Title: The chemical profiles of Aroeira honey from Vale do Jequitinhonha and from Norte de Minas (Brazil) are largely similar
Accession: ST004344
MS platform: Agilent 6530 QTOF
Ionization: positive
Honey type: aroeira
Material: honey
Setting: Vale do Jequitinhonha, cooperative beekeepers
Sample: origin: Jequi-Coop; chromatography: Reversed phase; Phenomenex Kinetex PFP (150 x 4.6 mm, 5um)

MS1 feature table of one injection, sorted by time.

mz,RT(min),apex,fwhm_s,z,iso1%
113.060,3.80,1.3e3,13,-,-
943.994,3.81,9.8e2,6,-,-
235.168,3.81,9.2e2,4,-,-
273.183,3.82,1.3e3,5,-,-
218.933,3.83,1.0e3,14,-,-
140.957,3.84,2.1e3,14,-,-
168.953,3.84,9.2e2,12,-,-
122.964,3.85,1.6e3,5,-,-
179.070,3.85,1.1e3,10,-,-
141.002,3.86,1.8e3,19,-,-
255.268,3.86,1.2e3,7,-,-
393.297,3.87,2.7e3,54,-,-
275.111,3.87,1.9e3,9,-,-
122.968,3.87,1.8e3,8,-,-
219.048,3.87,1.5e3,5,-,-
125.023,3.87,1.1e3,8,-,-
265.023,3.88,1.6e3,32,-,-
338.339,3.88,9.8e2,5,-,-
382.149,3.89,1.6e3,62,-,-
179.070,3.90,1.1e3,17,-,-
136.063,3.90,9.8e2,6,-,-
109.101,3.91,1.0e3,14,-,-
161.060,3.91,2.4e3,37,-,-
167.997,3.93,1.4e3,9,-,-
419.317,3.93,1.0e3,19,-,-
325.272,3.93,9.6e2,6,-,-
279.162,3.94,1.1e3,4,-,-
105.035,3.94,1.1e3,20,-,-
203.105,3.94,9.8e2,5,-,-
204.056,3.95,1.2e3,14,-,-
273.185,3.96,1.4e3,11,-,-
186.970,3.96,1.2e3,9,-,-
140.002,3.96,1.1e3,7,-,-
193.931,3.96,1.3e3,5,-,-
141.957,3.96,1.0e3,7,-,-
110.009,3.97,1.3e3,4,-,-
137.046,3.98,3.9e3,7,-,-
441.299,3.98,1.2e3,39,1,47
158.996,3.98,9.4e2,19,-,-
166.959,3.99,1.8e3,32,-,-
174.990,3.99,1.2e3,6,-,-
144.103,3.99,1.0e3,9,-,-
241.944,4.00,2.1e3,118,-,-
279.160,4.00,1.9e3,57,-,-
142.949,4.00,1.1e3,26,-,-
414.270,4.02,2.2e3,72,1,17
167.035,4.02,1.8e3,5,-,-
133.064,4.02,9.3e2,20,-,-
391.282,4.02,2.7e3,5,-,-
316.996,4.02,1.9e3,16,-,-
371.318,4.02,9.5e2,8,-,-
105.070,4.02,9.2e2,4,-,-
174.992,4.03,1.5e3,18,-,-
250.088,4.03,9.7e2,25,-,-
329.085,4.04,1.4e3,12,-,-
132.004,4.04,9.8e2,14,-,-
102.128,4.05,1.4e3,12,-,-
394.301,4.06,1.1e3,20,-,-
109.944,4.07,2.2e3,3,-,-
122.097,4.07,2.2e3,6,1,16
218.930,4.07,9.4e2,10,-,-
142.907,4.09,1.1e3,27,-,-
233.137,4.10,1.0e3,57,-,-
407.116,4.12,1.2e3,9,-,-
216.943,4.12,1.0e3,7,-,-
353.303,4.13,1.5e3,32,-,-
116.932,4.13,1.3e3,17,-,-
115.039,4.13,1.1e3,17,-,-
196.951,4.13,9.6e2,10,-,-
114.065,4.14,1.3e3,25,-,-
135.080,4.14,9.6e2,21,-,-
170.996,4.14,9.5e2,8,-,-
243.941,4.15,1.0e3,26,-,-
113.035,4.17,1.9e3,7,-,-
167.034,4.17,1.8e3,51,-,-
188.880,4.18,1.0e3,14,-,-
198.930,4.18,9.9e2,30,-,-
102.128,4.19,1.2e3,10,-,-
137.964,4.19,1.1e3,18,-,-
275.110,4.19,9.4e2,8,-,-
344.136,4.20,1.2e3,6,-,-
149.059,4.21,1.6e3,10,-,-
156.981,4.22,2.5e3,8,-,-
204.057,4.22,1.0e3,21,-,-
157.008,4.23,1.6e3,7,-,-
109.945,4.23,1.4e3,5,-,-
329.172,4.23,1.4e3,16,-,-
125.927,4.23,1.4e3,3,-,-
113.060,4.23,9.8e2,11,-,-
121.029,4.24,2.6e3,32,-,-
114.067,4.24,1.6e3,3,-,-
219.048,4.25,1.5e3,36,-,-
250.085,4.25,1.1e3,6,-,-
218.933,4.25,9.8e2,5,-,-
381.101,4.25,9.2e2,6,-,-
138.964,4.27,3.1e3,111,-,-
445.797,4.27,1.3e3,29,-,-
275.109,4.27,9.5e2,3,-,-
151.031,4.27,9.3e2,4,-,-
229.155,4.28,1.9e3,12,-,-
109.027,4.29,1.1e3,4,-,-
124.992,4.30,9.8e2,6,-,-
150.113,4.31,1.2e3,6,-,-
207.032,4.32,1.4e3,25,-,-
344.134,4.32,1.2e3,9,-,-
142.950,4.32,1.2e3,7,-,-
234.908,4.32,1.0e3,12,-,-
137.064,4.33,1.9e3,8,-,-
141.959,4.34,1.2e3,14,-,-
122.054,4.34,1.3e3,10,-,-
134.942,4.34,1.1e3,10,-,-
149.063,4.35,1.2e3,4,-,-
142.946,4.35,9.4e2,16,-,-
371.321,4.36,1.1e3,4,-,-
196.953,4.38,1.1e3,3,-,-
152.981,4.39,1.4e3,34,-,-
170.996,4.39,1.1e3,31,-,-
111.045,4.40,1.4e3,42,-,-
122.950,4.40,1.2e3,7,-,-
419.314,4.41,1.0e3,13,-,-
329.172,4.43,1.4e3,15,-,-
198.931,4.45,1.1e3,28,-,-
109.944,4.45,1.9e3,5,-,-
329.175,4.45,1.5e3,5,-,-
924.015,4.45,1.1e3,30,-,-
126.057,4.45,9.4e2,8,-,-
110.956,4.46,1.1e3,6,-,-
236.149,4.46,9.3e2,12,-,-
166.959,4.47,1.7e3,27,-,-
107.071,4.47,1.0e3,5,-,-
441.806,4.49,1.2e3,5,-,-
311.139,4.50,9.8e2,35,-,-
140.957,4.50,2.5e3,31,-,-
104.009,4.50,1.4e3,12,-,-
309.123,4.50,1.1e3,7,-,-
216.122,4.50,1.1e3,24,-,-
179.071,4.50,1.0e3,26,-,-
138.056,4.50,9.3e2,5,-,-
152.981,4.51,1.5e3,10,-,-
142.949,4.51,1.1e3,15,-,-
218.931,4.52,1.2e3,19,-,-
315.159,4.52,1.1e3,3,-,-
193.931,4.53,1.6e3,54,-,-
141.957,4.53,1.0e3,3,-,-
244.942,4.54,1.8e3,11,-,-
234.151,4.55,1.3e3,5,-,-
392.286,4.55,1.1e3,10,-,-
157.006,4.55,1.1e3,7,-,-
204.058,4.56,1.1e3,5,-,-
105.034,4.56,9.4e2,7,-,-
316.999,4.56,1.2e3,11,-,-
391.285,4.57,3.1e3,101,-,-
273.184,4.57,1.2e3,35,-,-
234.907,4.58,1.1e3,6,-,-
441.802,4.59,1.4e3,52,-,-
112.999,4.60,1.1e3,22,-,-
116.931,4.61,1.5e3,30,-,-
339.128,4.61,1.4e3,15,-,-
114.951,4.61,9.5e2,9,-,-
233.137,4.61,1.0e3,7,-,-
122.097,4.62,1.9e3,10,-,-
216.126,4.63,9.8e2,15,-,-
366.114,4.64,9.8e2,12,-,-
114.066,4.65,1.4e3,8,-,-
124.963,4.66,9.5e2,5,-,-
114.946,4.67,9.2e2,6,-,-
258.136,4.67,1.3e3,8,-,-
245.078,4.67,9.8e2,10,-,-
269.107,4.69,1.4e3,8,-,-
127.073,4.69,1.1e3,31,-,-
329.172,4.70,1.6e3,12,-,-
110.010,4.70,1.2e3,5,-,-
282.131,4.71,1.0e3,7,-,-
113.944,4.71,1.0e3,6,-,-
316.998,4.72,9.8e2,5,-,-
295.162,4.72,1.3e3,8,-,-
175.921,4.74,1.4e3,10,-,-
309.123,4.74,1.2e3,11,-,-
122.053,4.74,1.2e3,15,-,-
126.948,4.74,9.8e2,7,-,-
152.904,4.75,2.9e3,57,-,-
140.958,4.76,2.1e3,15,-,-
280.120,4.77,2.0e3,6,-,-
167.036,4.77,1.4e3,10,-,-
154.976,4.77,1.1e3,13,-,-
316.137,4.77,1.1e3,5,-,-
142.946,4.77,1.0e3,9,-,-
115.039,4.77,9.7e2,9,-,-
120.905,4.77,1.0e3,3,-,-
316.993,4.78,1.0e3,13,-,-
392.288,4.78,1.0e3,18,-,-
161.061,4.79,2.6e3,17,-,-
298.131,4.79,1.4e3,24,-,-
309.119,4.80,1.5e3,7,-,-
134.942,4.80,9.6e2,11,-,-
280.118,4.81,2.9e3,6,1,23
122.057,4.81,1.0e3,5,-,-
115.933,4.81,9.5e2,4,-,-
114.948,4.81,9.4e2,3,-,-
297.240,4.82,2.0e3,19,-,-
111.045,4.82,1.0e3,5,-,-
122.097,4.83,3.6e3,3,-,-
121.030,4.83,2.9e3,10,-,-
109.944,4.83,2.7e3,3,-,-
134.893,4.83,2.0e3,135,-,-
316.135,4.83,1.3e3,6,-,-
126.968,4.83,1.1e3,38,-,-
125.928,4.83,1.0e3,4,-,-
309.208,4.83,9.8e2,6,-,-
315.157,4.83,1.8e3,6,-,-
329.173,4.83,1.8e3,49,1,32
265.025,4.83,1.1e3,15,-,-
236.149,4.83,1.0e3,3,-,-
429.239,4.83,9.2e2,7,-,-
138.092,4.84,9.3e2,8,-,-
147.063,4.85,3.6e3,9,-,-
237.088,4.85,3.3e3,8,1,25
127.040,4.85,1.7e3,8,-,-
219.077,4.85,1.2e3,7,-,-
103.055,4.85,1.1e3,4,-,-
179.069,4.85,9.2e2,4,-,-
223.063,4.86,1.5e3,3,-,-
157.008,4.86,1.1e3,19,-,-
278.150,4.87,1.3e3,6,-,-
943.995,4.87,1.1e3,6,-,-
168.950,4.87,1.0e3,6,-,-
255.269,4.87,1.0e3,15,-,-
308.113,4.88,3.4e3,24,-,-
128.050,4.88,1.6e3,6,-,-
300.145,4.88,1.6e3,13,-,-
445.796,4.88,1.5e3,20,-,-
122.053,4.88,1.3e3,3,-,-
250.088,4.88,9.7e2,8,-,-
151.032,4.88,9.2e2,5,-,-
179.073,4.89,1.5e3,6,-,-
149.064,4.89,1.4e3,3,-,-
236.152,4.90,1.2e3,5,-,-
140.956,4.91,2.1e3,23,-,-
103.053,4.92,1.3e3,3,-,-
366.116,4.94,3.4e3,20,1,34
295.156,4.94,1.7e3,5,-,-
338.345,4.94,9.3e2,4,-,-
441.804,4.95,1.3e3,17,-,-
124.937,4.96,1.1e3,6,-,-
108.081,4.96,9.3e2,11,-,-
137.060,4.98,3.3e3,5,-,-
119.084,4.98,1.4e3,6,-,-
146.097,4.98,1.0e3,7,-,-
122.097,4.99,2.6e3,3,-,-
109.944,4.99,1.8e3,3,-,-
125.927,4.99,1.1e3,6,-,-
282.134,4.99,2.5e3,19,-,-
109.066,4.99,2.3e3,8,-,-
329.085,5.00,3.4e3,11,1,20
365.107,5.00,3.2e3,11,-,-
138.061,5.00,1.4e3,4,-,-
198.929,5.00,9.8e2,6,-,-
107.050,5.01,3.3e3,9,-,-
278.152,5.01,1.6e3,5,-,-
204.062,5.01,1.5e3,6,-,-
226.045,5.01,1.3e3,6,-,-
219.048,5.01,9.9e2,14,-,-
118.066,5.02,3.3e3,10,-,-
318.007,5.02,1.3e3,7,-,-
141.960,5.02,1.1e3,9,-,-
103.055,5.03,2.3e3,7,-,-
220.029,5.03,1.8e3,6,-,-
167.034,5.03,1.4e3,12,-,-
265.022,5.04,1.3e3,8,-,-
316.995,5.04,1.2e3,15,-,-
309.122,5.04,1.2e3,7,-,-
109.102,5.05,9.5e2,12,-,-
273.185,5.06,1.4e3,30,-,-
456.211,5.06,1.2e3,4,-,-
122.057,5.06,1.2e3,5,-,-
124.961,5.06,1.1e3,12,-,-
170.995,5.07,1.1e3,11,-,-
250.166,5.07,1.0e3,12,-,-
232.156,5.08,2.6e3,9,-,-
275.111,5.09,1.4e3,11,-,-
143.034,5.09,1.2e3,24,-,-
193.929,5.09,1.2e3,13,-,-
244.942,5.10,2.0e3,29,-,-
124.042,5.10,1.2e3,4,-,-
120.908,5.10,1.0e3,26,-,-
295.160,5.11,2.9e3,27,-,-
109.101,5.11,1.1e3,10,-,-
231.139,5.11,1.1e3,4,-,-
198.930,5.11,9.3e2,6,-,-
316.138,5.12,2.8e3,20,-,-
234.151,5.12,2.6e3,5,-,-
194.117,5.12,9.2e2,6,-,-
303.150,5.12,9.2e2,3,-,-
248.150,5.14,3.1e3,23,-,-
150.092,5.14,2.5e3,7,-,-
339.127,5.14,1.5e3,16,-,-
265.024,5.14,1.3e3,11,-,-
229.155,5.15,3.8e3,43,-,-
149.059,5.15,1.8e3,8,-,-
419.315,5.15,1.2e3,14,-,-
167.032,5.16,1.2e3,8,-,-
313.176,5.16,1.2e3,9,-,-
124.963,5.17,1.4e3,3,-,-
126.964,5.17,1.1e3,5,-,-
175.919,5.19,1.4e3,45,-,-
236.151,5.19,1.3e3,14,-,-
488.175,5.19,9.8e2,9,-,-
161.064,5.20,2.5e3,16,-,-
157.008,5.20,1.1e3,5,-,-
125.023,5.20,1.0e3,17,-,-
315.157,5.21,1.4e3,15,-,-
124.040,5.21,1.2e3,6,-,-
100.933,5.22,1.8e3,34,-,-
506.187,5.23,3.5e3,13,1,27
234.148,5.23,2.5e3,33,-,-
102.943,5.23,1.5e3,7,-,-
353.303,5.23,1.2e3,36,-,-
231.142,5.23,1.1e3,14,-,-
189.068,5.23,1.1e3,4,-,-
114.066,5.23,1.1e3,25,-,-
217.107,5.24,1.1e3,7,-,-
126.968,5.24,9.3e2,7,-,-
419.320,5.26,1.2e3,4,-,-
188.880,5.26,1.1e3,5,-,-
174.991,5.27,1.2e3,29,-,-
150.110,5.28,1.1e3,4,-,-
124.965,5.28,9.9e2,8,-,-
233.138,5.28,9.6e2,19,-,-
392.288,5.28,9.4e2,15,-,-
122.097,5.29,2.7e3,6,-,-
109.945,5.29,1.8e3,2,-,-
132.044,5.29,1.2e3,7,-,-
149.061,5.30,2.1e3,5,-,-
203.082,5.30,1.7e3,7,-,-
245.079,5.30,1.2e3,4,-,-
105.034,5.30,1.1e3,22,-,-
124.041,5.30,1.0e3,8,-,-
125.929,5.30,1.0e3,3,-,-
223.064,5.30,1.0e3,12,-,-
297.241,5.31,1.9e3,28,-,-
241.946,5.31,1.8e3,8,-,-
329.170,5.31,1.6e3,5,-,-
527.184,5.31,1.1e3,5,1,46
152.070,5.31,1.1e3,5,-,-
241.155,5.31,2.3e3,21,-,-
113.001,5.31,1.1e3,12,-,-
296.113,5.31,1.0e3,8,-,-
158.060,5.32,1.5e3,8,-,-
132.046,5.32,1.3e3,5,-,-
157.079,5.32,1.1e3,5,-,-
255.270,5.32,9.9e2,9,-,-
300.143,5.32,9.6e2,7,-,-
175.088,5.33,1.8e3,8,-,-
316.997,5.33,1.2e3,16,-,-
140.956,5.34,2.1e3,23,-,-
271.263,5.34,1.1e3,5,-,-
157.009,5.34,9.2e2,13,-,-
241.944,5.35,2.3e3,65,-,-
130.065,5.35,1.9e3,6,-,-
134.941,5.35,9.4e2,8,-,-
235.168,5.36,1.1e3,7,-,-
382.148,5.37,1.7e3,25,-,-
276.195,5.37,1.5e3,5,-,-
251.168,5.37,1.3e3,3,-,-
141.960,5.37,1.1e3,21,-,-
126.948,5.38,1.0e3,4,-,-
180.976,5.38,9.7e2,5,-,-
129.055,5.38,9.3e2,17,-,-
129.102,5.39,1.2e3,12,-,-
144.102,5.40,2.1e3,5,-,-
154.975,5.40,1.3e3,16,-,-
219.047,5.40,1.0e3,10,-,-
309.123,5.40,1.0e3,13,-,-
365.109,5.40,1.0e3,5,-,-
233.157,5.41,2.0e3,7,-,-
178.096,5.41,1.3e3,7,-,-
265.023,5.41,1.2e3,7,-,-
207.033,5.41,1.1e3,37,-,-
123.044,5.41,9.8e2,6,-,-
308.116,5.42,9.8e2,13,-,-
166.960,5.42,1.7e3,34,-,-
248.150,5.42,1.1e3,7,-,-
118.066,5.42,1.0e3,6,-,-
162.130,5.42,9.7e2,2,-,-
234.148,5.43,1.4e3,4,-,-
148.040,5.43,1.3e3,5,-,-
127.074,5.43,1.0e3,5,-,-
128.050,5.44,1.8e3,7,-,-
259.071,5.45,1.2e3,6,-,-
438.197,5.46,2.2e3,11,-,-
478.390,5.46,1.1e3,6,1,37
182.998,5.46,9.5e2,6,-,-
216.122,5.47,9.9e2,8,-,-
109.944,5.48,1.5e3,7,-,-
116.932,5.48,1.4e3,11,-,-
316.992,5.48,1.0e3,4,-,-
110.071,5.48,1.9e3,8,-,-
136.075,5.48,1.2e3,3,-,-
122.054,5.49,1.1e3,6,-,-
326.121,5.49,1.1e3,4,-,-
